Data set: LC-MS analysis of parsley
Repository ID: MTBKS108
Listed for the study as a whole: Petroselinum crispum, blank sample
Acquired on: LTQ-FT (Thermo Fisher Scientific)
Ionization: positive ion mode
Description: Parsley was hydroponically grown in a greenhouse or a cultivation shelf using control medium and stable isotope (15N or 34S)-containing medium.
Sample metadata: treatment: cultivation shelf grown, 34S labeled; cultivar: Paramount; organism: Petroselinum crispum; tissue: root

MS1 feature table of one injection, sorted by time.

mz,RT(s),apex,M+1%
418.155,728,3.0e4,25
295.113,728,2.4e4,-
622.217,730,3.2e4,20
388.144,730,2.1e4,-
564.212,732,8.3e4,22
221.042,732,4.2e4,9
221.041,732,2.5e4,15
455.115,734,1.6e4,-
489.114,734,1.6e4,-
418.076,736,2.7e4,-
392.125,736,2.4e4,-
200.113,736,2.0e4,-
552.212,736,1.9e4,-
184.089,736,1.6e4,-
413.105,738,5.6e4,13
281.063,738,4.9e4,7
682.238,738,2.9e4,24
183.085,738,2.4e4,-
520.186,738,2.3e4,20
463.141,738,2.0e4,-
389.123,738,1.9e4,-
508.187,738,1.7e4,-
787.245,738,1.7e4,-
613.812,738,1.7e4,-
221.042,740,6.6e4,6
392.176,740,2.4e4,-
896.343,740,2.4e4,24
443.116,740,2.0e4,-
478.176,740,1.9e4,-
652.207,742,5.5e4,23
362.166,742,3.8e4,16
917.273,742,3.5e4,39
200.113,742,2.7e4,-
770.292,742,1.8e4,21
996.360,742,1.7e4,37
345.139,744,6.0e4,15
866.335,744,4.1e4,35
888.268,744,3.0e4,-
462.131,744,2.2e4,-
687.255,746,9.8e4,28
